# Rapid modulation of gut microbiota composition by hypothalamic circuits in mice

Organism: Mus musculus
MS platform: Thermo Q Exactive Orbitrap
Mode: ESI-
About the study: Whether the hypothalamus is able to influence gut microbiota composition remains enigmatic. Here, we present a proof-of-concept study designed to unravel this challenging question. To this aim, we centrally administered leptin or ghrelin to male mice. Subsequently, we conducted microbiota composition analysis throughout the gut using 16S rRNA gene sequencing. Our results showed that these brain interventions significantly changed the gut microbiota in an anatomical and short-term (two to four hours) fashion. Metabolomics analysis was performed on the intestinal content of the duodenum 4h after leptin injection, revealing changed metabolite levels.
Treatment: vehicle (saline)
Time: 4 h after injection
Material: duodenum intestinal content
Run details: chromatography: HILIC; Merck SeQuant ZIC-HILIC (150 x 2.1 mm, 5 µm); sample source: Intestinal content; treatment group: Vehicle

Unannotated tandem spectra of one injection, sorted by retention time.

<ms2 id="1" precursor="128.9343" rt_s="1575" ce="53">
<x>84.944 99.000 106.724 76.304</x>
<ab>1000 288 250 229</ab>
</ms2>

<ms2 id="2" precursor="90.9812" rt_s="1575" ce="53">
<x>84.190 52.343 77.639 67.231 51.517</x>
<ab>1000 837 823 814 802</ab>
</ms2>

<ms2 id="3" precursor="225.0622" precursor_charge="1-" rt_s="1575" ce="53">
<x>61.988 104.929 91.993 87.926</x>
<ab>1000 566 416 381</ab>
</ms2>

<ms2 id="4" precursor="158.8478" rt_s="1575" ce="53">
<x>158.848 91.992 83.278 81.193 54.119</x>
<ab>1000 304 233 230 222</ab>
</ms2>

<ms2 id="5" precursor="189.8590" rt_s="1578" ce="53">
<x>61.988 143.867 161.877 189.859</x>
<ab>1000 710 448 80</ab>
</ms2>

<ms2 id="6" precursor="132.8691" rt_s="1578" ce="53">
<x>132.869 68.996 115.005 71.014 91.994 91.988 51.928</x>
<ab>1000 804 175 170 139 114 97</ab>
</ms2>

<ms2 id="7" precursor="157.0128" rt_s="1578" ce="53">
<x>91.992 89.025 131.106 61.238 58.827 79.417 51.188 73.607</x>
<ab>1000 618 360 338 324 316 295 291</ab>
</ms2>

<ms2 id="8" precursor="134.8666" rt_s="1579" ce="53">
<x>92.026 65.015 134.867 66.010 133.017 89.025</x>
<ab>1000 488 395 156 88 81</ab>
</ms2>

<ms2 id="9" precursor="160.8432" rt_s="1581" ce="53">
<x>160.843 126.413 104.758 75.272 50.887 78.660 105.302 62.537 61.000 53.558</x>
<ab>1000 24 20 20 20 20 19 19 18 18</ab>
</ms2>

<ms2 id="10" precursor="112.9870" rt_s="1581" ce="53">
<x>68.996 112.987</x>
<ab>1000 43</ab>
</ms2>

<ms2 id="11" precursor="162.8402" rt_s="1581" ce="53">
<x>162.840 61.988 123.959 90.055</x>
<ab>1000 140 21 16</ab>
</ms2>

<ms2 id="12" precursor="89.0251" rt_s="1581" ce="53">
<x>89.025 71.014 77.930 63.889</x>
<ab>1000 26 18 16</ab>
</ms2>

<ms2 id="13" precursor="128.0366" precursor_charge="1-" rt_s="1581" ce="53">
<x>128.037 91.993 117.897 99.114</x>
<ab>1000 92 59 54</ab>
</ms2>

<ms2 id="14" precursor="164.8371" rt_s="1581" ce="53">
<x>164.837 91.988 155.038 61.988</x>
<ab>1000 78 73 64</ab>
</ms2>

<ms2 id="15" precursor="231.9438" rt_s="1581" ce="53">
<x>61.988 99.927 91.991</x>
<ab>1000 128 57</ab>
</ms2>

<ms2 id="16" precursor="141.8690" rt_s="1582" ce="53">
<x>79.966</x>
<ab>1000</ab>
</ms2>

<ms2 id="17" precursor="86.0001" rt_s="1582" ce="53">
<x>86.001 65.068 81.013 68.318</x>
<ab>1000 301 264 253</ab>
</ms2>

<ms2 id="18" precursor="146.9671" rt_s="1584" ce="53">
<x>61.988</x>
<ab>1000</ab>
</ms2>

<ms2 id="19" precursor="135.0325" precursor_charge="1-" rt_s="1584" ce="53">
<x>92.026 135.033 65.015 66.010 89.025 91.990 98.990 106.029</x>
<ab>1000 628 391 164 53 46 43 42</ab>
</ms2>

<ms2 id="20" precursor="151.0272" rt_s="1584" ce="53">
<x>151.027 108.022 55.437 139.889 78.301 51.381</x>
<ab>1000 506 185 184 168 150</ab>
</ms2>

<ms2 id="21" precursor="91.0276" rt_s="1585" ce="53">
<x>81.361 87.423 50.958 53.609</x>
<ab>1000 933 892 873</ab>
</ms2>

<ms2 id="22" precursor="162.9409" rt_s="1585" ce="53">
<x>61.988 57.963 53.769</x>
<ab>1000 86 81</ab>
</ms2>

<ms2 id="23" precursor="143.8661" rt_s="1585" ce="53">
<x>99.061 138.833 77.955 106.077</x>
<ab>1000 960 896 835</ab>
</ms2>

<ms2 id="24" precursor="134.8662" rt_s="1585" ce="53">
<x>92.026 134.867 65.015 66.010 89.025</x>
<ab>1000 454 441 156 103</ab>
</ms2>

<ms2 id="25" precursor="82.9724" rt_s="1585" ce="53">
<x>53.220 71.168 71.090 60.910</x>
<ab>1000 982 920 901</ab>
</ms2>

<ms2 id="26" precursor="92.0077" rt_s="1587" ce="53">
<x>54.183 62.462 85.894 65.831 62.791</x>
<ab>1000 966 933 919 875</ab>
</ms2>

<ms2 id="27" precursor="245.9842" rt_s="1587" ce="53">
<x>61.988</x>
<ab>1000</ab>
</ms2>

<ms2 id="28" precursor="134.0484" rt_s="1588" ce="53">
<x>134.049 107.038 92.026 91.990 124.843 50.061</x>
<ab>1000 559 286 242 197 184</ab>
</ms2>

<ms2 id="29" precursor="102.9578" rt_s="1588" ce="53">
<x>91.990 61.988 59.014 60.553 77.145 62.372 55.153</x>
<ab>1000 657 447 437 427 401 385</ab>
</ms2>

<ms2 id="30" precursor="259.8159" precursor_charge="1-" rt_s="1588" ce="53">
<x>221.842 186.876 204.885 63.001 96.915 61.942</x>
<ab>1000 959 940 682 663 569</ab>
</ms2>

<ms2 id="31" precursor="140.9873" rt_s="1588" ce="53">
<x>136.077 122.076 88.902 111.314 54.433</x>
<ab>1000 867 673 667 621</ab>
</ms2>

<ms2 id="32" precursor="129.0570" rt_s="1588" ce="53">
<x>84.944 91.989 76.916 55.028</x>
<ab>1000 402 265 203</ab>
</ms2>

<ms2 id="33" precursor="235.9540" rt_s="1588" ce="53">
<x>61.988 91.988 215.936 107.103 215.803 73.935 69.998</x>
<ab>1000 83 70 68 67 62 60</ab>
</ms2>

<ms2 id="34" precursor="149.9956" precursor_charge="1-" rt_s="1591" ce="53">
<x>106.006 136.170 91.992 50.212 60.469 57.796</x>
<ab>1000 742 729 595 592 583</ab>
</ms2>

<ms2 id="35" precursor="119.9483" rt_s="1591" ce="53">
<x>61.988</x>
<ab>1000</ab>
</ms2>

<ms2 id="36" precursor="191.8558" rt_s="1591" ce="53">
<x>61.988 145.864 163.874 91.993 63.993</x>
<ab>1000 554 383 74 45</ab>
</ms2>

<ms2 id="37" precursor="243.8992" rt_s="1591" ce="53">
<x>61.988 243.899</x>
<ab>1000 47</ab>
</ms2>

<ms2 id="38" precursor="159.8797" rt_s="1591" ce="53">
<x>141.869 159.880 61.988 91.993 133.918 65.073 65.092 59.052</x>
<ab>1000 861 573 119 113 87 85 82</ab>
</ms2>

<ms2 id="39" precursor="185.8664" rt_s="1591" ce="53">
<x>61.988 139.874 157.885 185.867 57.976</x>
<ab>1000 707 480 150 61</ab>
</ms2>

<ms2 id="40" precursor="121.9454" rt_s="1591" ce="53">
<x>61.988 91.993 99.991 67.923</x>
<ab>1000 67 57 54</ab>
</ms2>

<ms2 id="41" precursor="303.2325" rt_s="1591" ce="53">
<x>125.037 91.992 159.484 138.264 196.529 143.779 54.489 87.978 52.257</x>
<ab>1000 865 380 370 368 367 303 297 286</ab>
</ms2>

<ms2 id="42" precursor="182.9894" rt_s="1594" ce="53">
<x>68.996 112.987</x>
<ab>1000 253</ab>
</ms2>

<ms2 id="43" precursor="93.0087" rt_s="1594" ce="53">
<x>65.015 70.059 82.026</x>
<ab>1000 674 616</ab>
</ms2>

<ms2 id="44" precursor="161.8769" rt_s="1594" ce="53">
<x>143.867 161.877 91.990 143.109 102.099 61.988 54.031</x>
<ab>1000 739 329 204 188 171 149</ab>
</ms2>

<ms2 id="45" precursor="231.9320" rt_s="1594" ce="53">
<x>61.988 99.927 91.990 201.459 227.492 101.584 174.289</x>
<ab>1000 118 76 57 51 49 43</ab>
</ms2>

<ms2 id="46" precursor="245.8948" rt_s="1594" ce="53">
<x>61.988</x>
<ab>1000</ab>
</ms2>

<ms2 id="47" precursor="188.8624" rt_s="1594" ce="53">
<x>61.988 142.870 124.893 160.880 156.054 56.942</x>
<ab>1000 352 209 174 87 66</ab>
</ms2>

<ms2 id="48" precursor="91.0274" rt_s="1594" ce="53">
<x>70.854 57.056</x>
<ab>1000 914</ab>
</ms2>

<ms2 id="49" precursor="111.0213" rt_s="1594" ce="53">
<x>111.021 78.960 63.044 91.990 74.072</x>
<ab>1000 539 463 449 368</ab>
</ms2>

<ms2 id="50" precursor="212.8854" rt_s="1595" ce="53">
<x>120.900 61.988 184.904 178.995 186.843 91.992 81.110 54.989</x>
<ab>1000 639 168 126 104 98 92 84</ab>
</ms2>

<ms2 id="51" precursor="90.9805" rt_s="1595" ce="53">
<x>80.955 57.244 60.080</x>
<ab>1000 878 848</ab>
</ms2>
